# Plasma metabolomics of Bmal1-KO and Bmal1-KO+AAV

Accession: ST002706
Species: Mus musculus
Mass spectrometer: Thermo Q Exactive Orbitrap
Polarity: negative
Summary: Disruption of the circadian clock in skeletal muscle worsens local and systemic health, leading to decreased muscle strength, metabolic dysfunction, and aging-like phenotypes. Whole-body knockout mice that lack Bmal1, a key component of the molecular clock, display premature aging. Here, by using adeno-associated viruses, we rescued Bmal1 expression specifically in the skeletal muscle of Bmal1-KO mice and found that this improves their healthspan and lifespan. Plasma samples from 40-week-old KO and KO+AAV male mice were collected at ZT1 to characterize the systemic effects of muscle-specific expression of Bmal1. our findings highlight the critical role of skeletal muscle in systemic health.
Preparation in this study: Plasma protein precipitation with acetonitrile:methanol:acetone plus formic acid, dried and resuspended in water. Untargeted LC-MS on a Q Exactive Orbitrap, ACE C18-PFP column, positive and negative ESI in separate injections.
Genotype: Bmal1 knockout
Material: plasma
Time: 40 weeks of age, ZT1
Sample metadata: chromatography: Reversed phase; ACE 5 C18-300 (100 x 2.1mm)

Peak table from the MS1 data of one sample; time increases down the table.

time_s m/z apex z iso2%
541 253.071 2.1e5 1 -
541 139.022 2.1e5 1 -
542 233.043 1.2e5 1 -
542 157.012 4.4e5 1 -
542 225.077 1.6e5 1 -
542 299.064 3.5e5 1 -
542 549.161 2.6e5 1 6
543 201.113 1.7e5 1 -
543 216.124 5.2e5 1 -
543 195.066 1.6e5 1 -
543 146.938 3.1e5 - -
544 290.010 2.1e5 1 4
544 189.113 1.4e5 1 -
544 304.080 1.7e5 1 -
544 135.045 1.1e5 - -
544 160.040 8.5e5 - -
544 175.097 3.0e5 1 -
544 190.928 3.0e5 - -
544 209.082 1.3e5 1 -
545 90.027 1.2e5 - -
545 321.005 4.8e5 1 4
545 252.010 2.1e5 - -
545 179.035 5.6e5 1 -
545 289.165 1.7e5 1 -
546 266.139 2.8e5 1 -
546 273.044 2.2e5 1 7
547 431.098 2.4e5 1 5
547 184.098 1.9e5 1 -
547 119.050 1.5e5 1 -
548 385.186 1.1e5 1 -
548 194.046 1.4e5 1 -
548 171.102 2.9e5 1 -
548 245.139 1.8e5 1 -
548 316.947 1.1e5 - -
549 247.155 1.4e5 1 -
549 212.002 6.8e5 1 4
549 189.113 2.0e5 1 -
549 227.129 1.3e5 1 -
550 151.040 1.1e5 1 -
550 231.123 1.1e5 1 -
550 185.082 2.5e5 1 -
550 186.113 1.6e5 1 -
551 843.400 2.6e5 1 14
551 219.063 2.2e5 1 -
551 343.139 2.2e5 1 -
551 211.061 1.4e5 1 -
551 234.974 3.7e5 1 8
552 196.098 2.3e5 - -
552 281.114 6.6e5 1 3
552 265.119 1.8e5 1 20
552 241.039 1.1e5 - -
553 238.054 5.7e5 1 4
553 295.082 4.2e5 1 -
553 181.054 1.4e5 1 -
553 291.090 1.4e5 1 6
553 240.033 1.2e5 - -
553 203.129 3.9e5 1 -
553 342.056 1.3e5 1 -
555 157.087 4.9e5 1 -
556 176.071 1.8e5 1 -
556 209.045 1.2e5 - -
558 181.087 1.3e5 1 -
558 199.097 2.3e5 1 -
558 235.102 1.5e5 1 -
558 232.994 3.8e5 1 8
558 407.098 1.4e5 1 -
559 447.093 2.0e5 1 5
559 185.118 1.4e5 1 -
559 231.077 1.2e5 1 -
559 174.056 6.1e5 1 -
559 445.077 4.8e5 1 -
560 188.035 1.9e5 1 -
560 197.082 1.9e5 1 -
560 190.051 1.2e5 1 -
560 183.102 1.1e5 1 -
561 232.022 3.9e5 1 -
561 203.129 3.0e5 1 -
561 251.130 9.2e5 1 -
561 324.000 5.6e5 1 8
561 120.045 1.4e5 - -
561 276.049 1.2e5 - -
561 300.010 1.1e5 1 -
561 193.050 4.8e5 1 -
561 336.142 3.7e5 1 -
562 313.080 3.9e5 1 -
562 355.056 1.6e5 1 34
562 566.260 1.5e5 1 -
562 121.065 4.9e5 1 -
562 433.072 3.1e5 1 -
562 113.024 2.7e5 1 -
562 175.025 2.6e5 1 -
562 595.202 5.4e5 1 8
562 617.184 2.3e5 1 7
562 402.170 1.4e5 1 -
562 427.055 1.2e5 1 -
562 196.098 1.4e5 1 -
562 119.050 3.4e5 1 -
562 319.130 2.1e5 1 -
563 266.994 2.4e5 1 -
563 243.123 1.3e5 - -
563 387.166 1.4e5 1 -
563 237.040 1.6e5 1 -
563 173.118 1.2e5 - -
563 385.186 2.0e5 1 -
563 185.118 1.7e5 1 -
564 273.170 8.2e5 1 1
564 277.067 1.7e5 1 -
564 75.008 1.6e5 - -
564 198.113 1.4e5 1 -
564 125.097 1.1e5 1 -
564 431.122 1.9e5 1 -
564 409.140 1.8e5 1 -
564 334.025 1.1e5 - -
564 347.124 3.5e5 1 4
564 340.041 3.0e5 1 -
564 262.025 1.9e5 1 40
564 316.079 1.4e5 1 -
564 289.044 1.1e5 1 -
565 275.104 4.7e5 1 -
565 259.028 1.8e5 1 8
565 267.090 1.5e5 1 20
566 355.972 1.3e5 1 14
567 383.171 3.8e5 1 -
567 159.102 2.7e5 1 -
567 241.108 1.1e5 1 -
567 186.113 7.6e5 1 -
567 145.087 6.8e5 1 -
568 275.095 1.8e5 1 -
568 198.113 1.7e5 1 -
569 165.055 2.4e5 1 -
569 218.121 2.3e5 1 -
570 363.017 1.9e5 1 -
570 260.978 1.2e5 - -
570 79.956 8.3e5 - -
570 403.052 3.2e5 1 12
570 200.731 1.6e5 - -
570 315.002 1.1e5 1 -
570 448.110 3.6e5 1 14
570 330.980 2.9e5 1 -
570 441.009 1.3e5 1 -
570 493.022 1.1e5 - -
571 201.320 3.0e5 - -
571 286.000 2.5e5 - -
571 280.979 2.0e5 - -
571 336.997 7.7e5 1 7
571 258.981 2.9e5 - -
571 200.723 2.7e5 - -
571 619.148 2.1e5 1 -
571 641.130 1.4e5 1 -
571 385.186 1.2e5 1 -
571 485.106 4.8e5 1 6
571 313.036 2.5e5 1 -
571 227.129 1.4e5 - -
571 335.023 1.5e5 - -
572 299.005 3.3e5 1 -
572 197.082 1.8e5 - -
572 428.078 2.6e5 1 -
573 160.077 9.4e5 1 -
573 956.483 4.7e5 1 17
573 409.140 1.7e5 1 -
573 340.041 2.3e5 1 -
573 185.118 1.3e5 - -
573 87.008 3.5e5 1 -
573 263.128 2.2e5 1 -
573 262.025 1.4e5 1 36
573 200.093 1.3e5 - -
575 183.102 1.3e5 1 -
575 245.139 1.2e5 1 -
575 237.124 6.1e5 1 3
575 178.051 2.0e5 - -
576 157.012 4.9e5 - -
576 245.093 3.4e5 1 -
576 319.122 4.5e5 1 4
576 235.064 1.9e5 1 5
576 173.082 1.7e5 1 -
577 243.077 2.6e5 1 -
577 214.145 1.3e5 1 -
578 190.928 4.6e5 - -
578 102.956 2.9e5 - -
578 297.098 1.6e5 - -
578 231.931 1.2e5 - -
578 180.899 1.2e5 - -
578 187.007 1.1e5 - -
579 273.171 1.9e5 1 -
579 261.113 2.0e5 1 -
580 271.155 1.3e5 1 -
580 227.092 1.7e5 1 -
580 190.928 4.4e5 - -
580 146.938 4.2e5 - -
580 395.243 3.3e5 1 4
580 189.113 2.6e5 1 -
580 182.988 1.2e5 - -
580 297.097 1.1e5 - -
581 275.096 7.4e5 1 4
581 160.040 2.7e5 - -
581 186.113 2.1e5 1 -
582 301.111 1.6e5 1 6
582 512.268 3.8e5 1 -
582 155.108 1.8e5 1 -
582 371.080 1.2e5 1 -
583 263.005 2.5e5 1 15
583 185.118 2.3e5 1 -
583 173.118 1.4e5 1 -
583 203.032 1.2e5 1 -
583 189.017 1.9e5 1 4
584 221.079 1.9e5 1 -
584 243.123 2.6e5 1 -
584 225.075 1.1e5 1 -
585 157.087 2.2e5 - -
585 266.139 1.3e5 1 -
586 266.101 5.8e5 1 2
586 337.038 4.3e5 1 4
586 273.170 2.5e5 1 -
588 473.145 2.9e5 1 6
588 417.119 1.8e5 1 -
589 512.268 4.8e5 1 8
590 272.096 4.6e5 1 4
591 343.025 4.5e5 1 5
591 457.018 2.9e5 1 -
591 406.021 1.9e5 1 -
592 266.101 5.0e5 1 -
592 379.002 2.3e5 1 35
592 665.076 2.2e5 1 18
592 433.057 1.5e5 1 -
592 227.090 7.1e5 1 -
592 229.144 1.3e5 1 -
592 207.069 2.2e5 1 25
593 301.111 1.4e5 1 -
594 155.071 1.3e5 1 -
594 303.127 1.1e5 - -
594 273.170 5.5e5 1 2
594 171.102 3.4e5 1 -
595 291.083 1.1e5 1 -
595 259.097 3.0e5 1 -
595 223.095 2.5e5 1 -
595 242.139 2.6e5 1 -
596 269.175 2.8e5 1 -
597 909.462 1.1e5 2 -
597 257.176 2.5e5 1 -
597 242.943 1.6e5 - -
598 279.090 2.1e5 1 7
598 303.144 8.8e5 1 2
598 209.118 1.1e5 1 -
599 213.113 1.5e5 1 -
599 229.144 4.6e5 1 -
599 180.973 3.9e5 - -
599 786.912 2.1e5 2 -
599 288.091 1.3e5 1 -
600 185.118 2.7e5 1 -
600 223.095 2.7e5 1 -
600 275.005 1.5e5 1 10
601 514.284 9.6e5 1 8
601 225.113 2.8e5 1 -
601 174.056 2.5e5 1 -
601 325.109 1.7e5 1 5
601 130.066 1.1e5 - -
601 113.989 1.3e5 - -
602 433.113 9.1e5 1 4
602 736.388 1.8e5 2 -
602 174.002 1.1e5 - -
602 129.976 1.1e5 - -
602 187.134 2.9e5 1 -
602 248.960 2.8e5 - -
603 685.864 1.4e5 2 -
603 415.197 1.6e5 1 -
603 341.124 1.2e5 1 -
603 231.160 1.4e5 1 -
604 498.289 5.2e5 1 7
604 229.061 3.7e5 1 -
604 185.082 1.4e5 1 -
604 316.947 1.3e5 1 -
605 158.978 4.7e5 - -
605 213.113 2.8e5 1 -
605 151.040 1.5e5 1 -
605 377.069 6.9e5 1 4
605 349.002 4.6e5 1 3
605 198.113 1.3e5 1 -
606 293.116 1.1e5 - -
606 230.057 4.1e5 1 -
606 253.063 1.8e5 1 -
606 226.027 3.5e5 1 -
606 373.150 1.3e5 1 -
607 347.124 8.4e5 1 4
607 155.107 3.9e5 - -
607 227.129 1.6e5 - -
607 332.117 1.2e5 - -
607 199.008 3.2e5 - -
607 469.126 2.5e5 1 -
607 271.007 2.1e5 1 -
607 199.133 1.2e5 - -
607 373.075 1.2e5 1 -
608 199.097 2.6e5 - -
608 373.128 1.8e5 - -
608 208.030 1.1e5 - -
608 277.024 7.8e5 - -
608 301.111 1.5e5 - -
608 90.027 1.1e5 - -
608 301.061 3.6e5 - -
608 512.144 1.4e5 1 -
608 203.129 1.2e5 - -
609 422.175 2.8e5 - -
609 255.159 2.1e5 - -
609 206.350 1.7e5 - -
609 326.124 1.5e5 - -
609 98.995 1.1e5 - -
609 410.077 3.2e5 - -
609 318.092 2.0e5 - -
609 206.354 1.4e5 - -
609 205.736 1.7e5 - -
610 350.111 2.0e5 - -
610 185.082 1.2e5 - -
610 107.049 8.2e5 1 -
610 316.095 4.8e5 1 -
610 599.200 7.4e5 1 13
610 886.335 6.9e5 1 14
610 880.318 1.2e5 - -
610 365.098 2.3e5 - -
610 376.106 1.3e5 - -
610 228.160 1.2e5 - -
611 213.113 3.2e5 - -
611 364.080 2.0e5 - -
611 394.098 1.4e5 - -
611 364.162 1.2e5 - -
611 338.077 2.9e5 - -
611 651.214 1.6e5 1 -
611 253.107 1.3e5 - -
611 340.074 1.1e5 - -
611 484.080 1.1e5 - -
611 201.149 7.7e5 1 -
611 416.093 6.6e5 1 -
611 440.132 1.5e5 - -
612 301.063 4.5e5 1 -
612 225.112 1.6e5 - -
612 347.243 1.3e5 1 -
612 229.144 7.1e5 1 -
612 304.081 1.7e5 - -
612 277.024 4.0e5 1 -
612 337.156 1.9e5 1 -
612 253.063 2.1e5 1 -
612 90.027 1.1e5 - -
613 209.036 8.0e5 1 2
613 241.106 4.4e5 1 -
613 290.143 2.0e5 1 -
613 226.027 2.7e5 1 -
613 268.116 2.0e5 1 -
613 144.045 2.0e5 - -
613 188.035 1.4e5 1 -
615 233.121 1.9e5 1 -
616 279.121 1.4e5 - -
616 269.175 1.1e5 1 -
616 353.033 2.7e5 1 -
616 146.938 1.9e5 - -
616 190.928 1.9e5 - -
617 198.113 1.7e5 1 -
617 305.160 1.5e5 1 -
617 257.139 1.4e5 1 -
618 277.111 3.8e5 1 4
618 281.139 1.4e5 1 -
619 213.113 2.4e5 1 -
619 143.035 1.1e5 - -
619 255.160 1.3e5 1 -
620 275.005 1.7e5 1 10
620 273.088 1.1e5 - -
621 308.005 6.2e5 1 8
621 239.092 3.5e5 1 -
621 361.202 2.0e5 1 -
621 186.980 1.7e5 1 31
621 329.160 1.1e5 1 -
623 383.171 1.9e5 1 -
623 187.097 1.1e5 1 -
624 227.090 2.3e5 1 -
625 198.113 1.2e5 1 -
625 251.096 1.9e5 1 4
627 203.129 1.8e5 1 -
627 169.087 1.4e5 1 -
627 329.103 1.1e5 1 -
627 251.129 3.5e5 1 -
627 138.020 1.4e5 1 -
627 319.116 1.3e5 1 -
628 326.106 2.9e5 1 4
628 242.943 1.7e5 - -
628 185.118 4.6e5 1 -
628 215.129 1.9e5 1 -
628 225.113 1.9e5 1 -
628 102.956 1.8e5 - -
629 186.056 4.7e5 1 -
629 403.270 1.4e5 1 -
630 255.160 1.3e5 1 -
631 187.134 2.1e5 1 -
631 299.005 1.4e5 1 9
631 200.129 5.4e5 1 -
631 222.113 1.2e5 - -
633 257.176 1.2e5 1 -
633 367.139 2.7e5 1 -
633 201.113 1.6e5 1 -
633 331.158 1.3e5 1 7
633 283.155 1.1e5 1 -
634 309.101 3.8e5 1 5
634 180.973 3.8e5 - -
634 248.960 3.1e5 - -
